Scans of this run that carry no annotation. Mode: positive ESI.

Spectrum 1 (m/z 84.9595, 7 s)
53.0025 26
56.9651 999
71.9521 114
84.9598 291

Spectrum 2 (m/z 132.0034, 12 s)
55.9347 775
62.9293 67
71.9293 369
72.9371 999
78.9970 80
88.0215 148
90.9035 123
90.9477 815
97.0076 947
99.0032 344
108.9582 285
113.9637 242
122.0191 482
125.9611 222

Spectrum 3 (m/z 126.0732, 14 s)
56.9651 999
71.9519 146
84.9596 838
93.0366 109
102.9702 300
120.9808 174

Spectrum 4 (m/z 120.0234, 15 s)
50.0155 54
56.9651 154
62.9408 32
65.0388 46
78.9973 50
91.0542 72
97.0076 999
120.0236 428

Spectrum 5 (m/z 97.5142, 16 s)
54.9378 30
55.9347 999
56.9425 65
56.9651 664
70.9418 36
72.9372 885
87.0042 163
90.9477 459
96.0094 43

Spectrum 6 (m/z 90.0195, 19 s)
55.9347 164
56.9651 999
57.9351 21
72.9370 109

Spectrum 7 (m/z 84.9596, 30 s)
53.0027 32
56.9651 999
71.9520 152
84.9597 330

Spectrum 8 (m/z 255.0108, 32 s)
51.0233 35
55.9348 51
56.9651 999
73.9913 163
95.0490 54
178.1208 24
213.9845 35
214.0898 40
231.9952 408
232.9992 24
250.0060 504
250.0297 40
251.0076 41
255.0117 49

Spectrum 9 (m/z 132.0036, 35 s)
55.9347 698
62.9292 53
71.9295 249
72.9371 999
86.0963 119
88.0215 165
90.9032 72
90.9477 710
97.0076 708
99.0031 360
108.9583 175
113.9638 195
122.0192 372
125.9613 159

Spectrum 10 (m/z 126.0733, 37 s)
56.9651 999
67.9350 26
71.9520 142
84.9597 816
93.0367 116
102.9702 306
120.9808 177

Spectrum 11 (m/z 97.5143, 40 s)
53.9393 41
55.0546 35
55.9347 999
56.9425 75
56.9651 811
70.9418 32
72.9371 963
87.0039 129
90.9476 480

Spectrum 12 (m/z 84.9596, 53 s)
53.0025 28
56.9651 999
71.9518 119
84.9599 225

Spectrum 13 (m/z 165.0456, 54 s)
50.0155 65
51.0234 38
56.9651 999
57.0702 568
63.9425 205
65.9394 54
67.9350 49
73.9915 155
91.0542 44
116.9663 241
117.9661 81
118.9632 64
141.9783 256
142.9675 42

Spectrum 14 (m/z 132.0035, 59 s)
55.9347 497
56.9652 68
71.9293 261
72.9371 999
86.0963 67
88.0217 209
90.9032 81
90.9477 683
97.0076 799
99.0035 319
108.9582 186
113.9638 190
122.0193 529
125.9613 136

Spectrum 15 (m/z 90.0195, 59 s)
55.9347 174
56.9651 999
60.9580 20
72.0809 22
72.9371 151
87.0040 27

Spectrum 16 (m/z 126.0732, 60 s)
56.9651 999
71.9520 129
84.9597 854
93.0366 146
102.9702 317
120.9808 209

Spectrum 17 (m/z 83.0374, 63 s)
56.9651 92
56.9929 31
58.9981 331
59.9990 79
60.9956 84
62.0242 40
71.0292 999
72.0280 223
77.0083 305
80.0343 369
81.0331 67

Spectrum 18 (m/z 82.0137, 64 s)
56.9651 999
58.9981 171
60.9579 29
71.0291 527
77.0084 199
80.0343 229

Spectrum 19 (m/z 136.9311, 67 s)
56.8947 58
56.9651 999
84.9598 115

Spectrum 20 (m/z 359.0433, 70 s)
62.9819 127
96.9218 127
112.8957 30
114.8929 30
132.0033 82
146.0184 32
199.9901 86
204.0241 58
232.8969 37
255.0335 42
257.0482 28
269.0487 227
301.0379 55
359.0436 999

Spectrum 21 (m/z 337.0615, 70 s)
62.9820 55
80.9477 70
82.9449 62
96.9218 16
132.0031 150
138.0524 38
146.0185 51
164.0292 20
175.0458 40
178.0090 30
203.0763 57
204.0246 88
279.0566 61
337.0617 999

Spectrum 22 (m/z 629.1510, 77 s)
62.9819 43
132.0031 52
146.0190 24
315.0798 150
337.0616 999
338.0644 68
629.1517 262

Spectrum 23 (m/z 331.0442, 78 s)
56.9651 999
71.9520 36
225.0552 63
243.0653 96
287.0555 179
305.0655 69

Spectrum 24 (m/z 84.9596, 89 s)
53.0026 120
56.0500 29
56.9651 999
71.9519 173
74.9639 30
84.9598 228

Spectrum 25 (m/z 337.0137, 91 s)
63.9425 651
80.9451 366
98.9555 77
116.9662 999
117.9663 53
132.0035 75
141.9978 202
156.0137 58
195.0248 58
197.0765 214
215.0871 242
267.0461 169
293.0238 47
311.0353 298

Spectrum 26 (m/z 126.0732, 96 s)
56.9651 999
67.9350 22
71.9519 138
79.0211 24
84.9597 813
93.0367 156
102.9702 338
120.9808 205

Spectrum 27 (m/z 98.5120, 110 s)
55.9347 777
56.9651 999
57.9351 162
72.9371 823
87.0042 113
89.9388 65
90.9476 415

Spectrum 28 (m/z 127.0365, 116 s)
53.0390 23
55.0546 104
56.9651 999
71.9520 109
79.0210 33
83.0856 30
84.9597 578
93.0367 334
94.0359 26
95.0333 20
102.9701 255
120.9808 126
127.0388 23

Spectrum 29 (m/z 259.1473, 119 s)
55.9348 62
56.9651 999
60.9579 114
97.0076 357
174.9863 68
190.9526 190
194.9437 100
218.1517 539
234.9518 232
236.9483 84

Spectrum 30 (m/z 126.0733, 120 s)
56.9651 999
71.9519 134
75.0262 23
84.9596 858
93.0366 230
102.9702 331
120.9807 216

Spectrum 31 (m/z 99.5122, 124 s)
51.9133 128
55.9347 872
56.9652 329
57.9351 453
72.9372 999
90.9477 278

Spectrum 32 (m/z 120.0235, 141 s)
56.9652 326
59.0691 40
65.0386 39
75.9679 30
79.0427 32
91.0543 82
95.0492 43
97.0076 999
108.0533 34
115.9702 37
120.0238 418

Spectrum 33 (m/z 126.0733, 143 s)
56.9651 999
71.9519 134
75.0262 20
81.0447 38
84.9597 854
93.0366 199
102.9702 334
120.9808 201

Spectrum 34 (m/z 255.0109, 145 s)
51.0233 43
55.9347 51
56.9651 999
73.9914 44
74.9754 42
95.0491 33
101.9323 41
141.0005 38
158.0271 44
211.8647 26
213.9840 34
214.0919 28
231.9950 450
250.0055 512

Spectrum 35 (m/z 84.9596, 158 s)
53.0026 23
56.0499 24
56.9651 999
71.9519 119
84.9597 206

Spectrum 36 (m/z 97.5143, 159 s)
55.9347 673
56.9424 22
56.9651 999
70.0653 22
72.9371 602
87.0041 130
90.9476 267
91.1252 21
96.0098 28

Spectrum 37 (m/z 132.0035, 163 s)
55.9347 645
56.9651 156
71.9294 339
72.9371 984
86.0964 651
88.0217 145
90.9476 593
97.0077 999
99.0033 234
107.9506 78
108.9585 180
113.9637 269
122.0190 457
125.9609 265

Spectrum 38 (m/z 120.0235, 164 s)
56.9651 172
58.0655 33
59.9038 36
66.8866 32
78.9970 77
91.0545 70
93.0370 44
95.0487 47
97.0077 999
120.0238 419

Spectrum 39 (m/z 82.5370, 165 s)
53.0026 25
55.0546 137
56.9651 999
58.9979 42
60.9579 25
71.0293 101
77.0083 75
80.0344 22

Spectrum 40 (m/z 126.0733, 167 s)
56.9651 999
71.9519 140
75.0262 26
79.0211 24
84.9597 837
93.0367 221
102.9703 294
120.9808 180

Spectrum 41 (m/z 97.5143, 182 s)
50.0177 22
53.9395 29
55.9347 763
56.9424 60
56.9651 999
72.9371 754
87.0041 128
90.9477 405

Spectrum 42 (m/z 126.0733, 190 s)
56.9651 999
71.9519 143
79.0209 28
84.9597 816
93.0366 214
102.9703 325
120.9809 210

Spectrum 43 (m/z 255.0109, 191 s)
50.0155 23
51.0233 75
53.0390 25
55.9346 33
56.9651 999
73.9915 78
84.9599 27
95.0491 35
158.0267 43
213.9844 42
231.9951 411
250.0057 550
251.0088 23
255.0110 37

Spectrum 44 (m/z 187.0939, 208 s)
50.0155 101
53.0025 69
55.9347 999
56.9424 99
56.9651 862
57.0702 530
72.9372 344
73.9914 226
88.0215 202
90.9476 253
116.8417 50
123.9455 60
181.9508 87
187.0941 642

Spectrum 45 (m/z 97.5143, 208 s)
53.9394 36
55.0547 46
55.9347 999
56.0453 28
56.9425 73
56.9651 949
71.9404 47
72.9372 869
87.0042 224
90.9476 448
91.9246 37

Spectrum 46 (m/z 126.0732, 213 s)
56.9651 999
71.9519 130
75.0261 32
79.0210 23
84.9597 883
93.0367 282
102.9703 353
120.9808 170

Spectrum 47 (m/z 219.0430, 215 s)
50.0155 355
51.0233 546
53.0389 408
56.0498 467
56.9652 229
63.9425 94
85.0761 63
95.0491 937
105.0448 135
141.0004 394
173.0380 999
194.9433 176
201.0328 155
219.0462 772

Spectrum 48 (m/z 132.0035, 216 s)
55.9347 692
56.9651 91
71.9293 238
72.9372 999
86.0964 380
88.0214 157
90.9030 217
90.9477 840
97.0077 879
99.0030 383
108.9581 167
113.9640 271
122.0193 591
125.9607 166

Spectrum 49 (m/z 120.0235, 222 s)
50.0155 41
56.9651 367
59.0687 40
84.9596 33
91.0542 87
93.0368 43
95.0493 50
97.0076 999
115.9707 46
120.0236 332

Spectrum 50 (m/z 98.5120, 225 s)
55.9347 580
56.9651 999
72.9370 559
90.9477 282

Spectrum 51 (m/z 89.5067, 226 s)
55.9347 289
56.9651 999
60.9581 25
72.9372 259

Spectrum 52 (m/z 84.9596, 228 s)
56.9651 999
71.9521 160
84.9598 261

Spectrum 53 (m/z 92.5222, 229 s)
51.0233 84
53.0025 34
53.9979 37
56.9650 488
58.9610 187
59.9305 311
60.9579 999
61.9281 55
64.9551 42
65.0387 47
78.9686 49

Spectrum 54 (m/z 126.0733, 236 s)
56.9651 999
71.9519 125
75.0261 41
79.0209 28
84.9597 941
93.0366 319
102.9702 341
120.9808 188
126.0734 28

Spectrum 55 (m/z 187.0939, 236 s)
51.0234 47
53.0026 65
55.9347 777
56.9651 973
57.0702 567
72.9372 260
73.9916 59
74.9751 48
88.0216 177
90.9477 216
95.0488 47
163.9398 75
174.0511 55
187.0941 999

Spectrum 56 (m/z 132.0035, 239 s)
55.9347 580
56.9651 97
71.9294 223
72.9372 848
86.0966 292
88.0215 98
90.9033 186
90.9477 782
97.0076 999
99.0033 452
108.9583 95
113.9638 170
122.0193 608
125.9609 171

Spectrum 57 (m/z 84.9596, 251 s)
53.0658 27
56.9651 999
71.9520 116
84.9596 240

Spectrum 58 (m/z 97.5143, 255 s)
55.9347 384
56.9651 999
72.9371 444
87.0039 102
90.9477 244

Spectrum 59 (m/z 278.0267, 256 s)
55.9544 33
56.9651 999
57.9260 36
73.9915 69
91.9224 63
101.9315 43
116.9664 41
129.8813 41
231.9946 584
236.0706 536
250.0055 594
255.0113 59
273.0214 74

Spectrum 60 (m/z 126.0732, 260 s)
56.9651 999
71.9519 134
75.0261 38
79.0209 33
84.9597 894
93.0366 346
102.9702 334
120.9808 173
126.0730 34

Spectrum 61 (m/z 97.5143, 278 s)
55.9347 301
56.9651 999
72.9372 293
87.0040 58
90.9476 166
91.9229 31

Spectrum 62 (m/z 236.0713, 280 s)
55.9347 100
56.9651 999
63.0458 60
73.9914 95
213.9225 58
231.9948 425
236.0718 317

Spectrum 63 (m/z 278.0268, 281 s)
55.9346 37
56.9651 999
59.0793 26
73.9912 36
96.0732 29
136.1798 29
231.9954 421
236.0705 221
238.0650 35
250.0057 610
251.0063 43
251.8630 34
255.0110 121
273.0208 55

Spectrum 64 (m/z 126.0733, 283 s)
56.9651 999
71.9519 132
75.0261 44
79.0213 28
84.9597 915
93.0367 354
94.0362 23
102.9703 297
120.9809 182
126.0733 33

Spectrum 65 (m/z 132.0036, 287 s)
55.9347 598
56.9651 335
71.9294 238
72.9371 958
86.0964 311
88.0218 193
90.9476 562
93.0365 180
97.0076 999
99.0034 431
108.9583 189
113.9636 193
122.0191 657
125.9613 172

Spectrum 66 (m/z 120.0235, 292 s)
50.0156 52
51.0235 48
56.9651 659
75.9515 43
78.9973 65
91.0544 104
93.0368 181
93.0699 46
95.0496 45
96.0524 58
97.0075 999
120.0234 329

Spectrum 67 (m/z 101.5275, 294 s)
55.0544 23
56.9651 999
79.0177 154
88.0231 50
97.0075 332

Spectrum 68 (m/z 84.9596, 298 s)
53.0026 46
56.9651 999
67.9889 25
71.9520 148
84.9598 245

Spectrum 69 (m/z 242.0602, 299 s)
55.9347 64
56.9650 73
67.0544 95
72.0948 50
78.9972 66
97.0076 999
163.9349 54
173.0388 252
175.0346 121
178.0467 60
191.0492 836
193.1153 61
236.1258 58
239.0320 59

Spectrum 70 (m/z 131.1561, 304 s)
53.0026 193
57.0702 999
58.0736 45
74.0965 833

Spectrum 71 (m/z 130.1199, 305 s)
53.0024 110
57.0702 999
61.0872 23
74.0964 821

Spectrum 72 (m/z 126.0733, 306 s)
56.9651 999
71.9519 133
75.0262 53
79.0209 47
84.9597 867
93.0366 460
95.0158 22
102.9702 334
120.9808 194
126.0735 33

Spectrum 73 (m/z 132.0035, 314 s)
55.9347 537
56.9651 293
71.9294 97
72.9372 803
78.9971 92
86.0965 217
88.0215 164
90.9477 482
93.0366 90
97.0076 999
99.0031 412
108.9583 93
122.0191 711
125.9613 88

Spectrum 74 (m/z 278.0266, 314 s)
56.9651 999
73.9914 42
135.0219 23
149.0226 40
179.0584 26
193.9323 28
194.1331 27
231.9951 374
236.0719 227
237.0756 33
250.0059 623
255.0119 118
273.0229 49

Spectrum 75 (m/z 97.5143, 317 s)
55.9347 296
56.9651 999
72.9372 269
87.0039 108
90.9474 132

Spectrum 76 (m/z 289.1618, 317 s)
56.9652 20
62.0253 23
74.0156 26
86.0965 24
87.8851 26
90.9768 140
220.9342 42
289.1620 999

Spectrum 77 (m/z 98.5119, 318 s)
53.9603 40
54.9744 38
55.9348 306
56.9651 999
72.9372 263
87.0042 95
90.9475 106

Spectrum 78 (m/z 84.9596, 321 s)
53.0025 58
56.9651 999
61.0216 24
71.9520 144
84.9595 274

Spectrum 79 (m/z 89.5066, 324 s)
55.9347 243
56.9651 999
72.9371 235
87.0041 69

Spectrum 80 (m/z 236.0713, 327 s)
56.9650 999
73.9914 218
91.9235 56
95.8858 54
172.0556 55
218.7673 70
231.9957 595
232.0163 85
236.0719 253

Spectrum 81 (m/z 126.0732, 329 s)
56.9651 999
71.9519 143
75.0260 69
79.0210 66
84.9597 926
93.0366 620
95.0160 21
102.9702 286
120.9808 135
126.0734 46

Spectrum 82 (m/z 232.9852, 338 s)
56.9651 379
84.9597 214
153.0286 554
232.9855 999

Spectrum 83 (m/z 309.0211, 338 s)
56.9651 561
181.0167 238
183.0323 56
184.0039 269
199.0277 999
200.0305 45
201.0429 185
217.0378 181
244.9786 28
262.9903 364
281.0001 548
282.0009 33
286.0054 130
304.0173 195

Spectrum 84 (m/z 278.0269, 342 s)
51.0234 28
56.9651 999
73.9914 53
74.9752 31
101.9324 41
120.0806 112
149.0238 33
213.9852 35
231.9949 635
236.0714 220
237.0758 41
250.0056 621
255.0107 94
273.0218 41

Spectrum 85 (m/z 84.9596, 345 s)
53.0025 43
56.9650 999
58.0427 31
71.9520 127
72.0054 30
84.9596 228

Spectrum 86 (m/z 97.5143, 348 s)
55.9347 229
56.9651 999
72.9371 241
87.0041 72
90.9477 101

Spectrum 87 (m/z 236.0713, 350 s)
56.9651 999
73.9914 56
89.9446 46
196.1703 77
204.1134 51
231.9952 304
236.0719 234

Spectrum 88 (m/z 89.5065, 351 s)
55.9347 344
56.9651 999
72.9372 276

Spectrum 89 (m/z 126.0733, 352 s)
56.9651 949
71.9519 127
75.0261 105
79.0208 72
81.0004 30
84.9597 999
93.0366 780
94.0362 27
95.0159 30
102.9702 316
111.0474 24
120.9808 140
126.0733 60

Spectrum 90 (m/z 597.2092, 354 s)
61.9742 15
62.9820 96
69.9165 13
77.9689 31
95.0174 12
103.9845 53
118.9717 172
143.8784 15
147.0029 23
162.9976 25
207.0241 18
408.1573 14
511.6765 14
597.2106 999

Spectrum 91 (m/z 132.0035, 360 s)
55.9347 362
56.9651 558
71.9293 129
72.9372 519
86.0964 218
88.0217 137
90.9476 489
93.0364 195
97.0076 999
99.0031 391
108.9584 176
113.9637 145
122.0192 529
125.9609 134

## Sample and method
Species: Homo sapiens
MS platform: Q Exactive
Run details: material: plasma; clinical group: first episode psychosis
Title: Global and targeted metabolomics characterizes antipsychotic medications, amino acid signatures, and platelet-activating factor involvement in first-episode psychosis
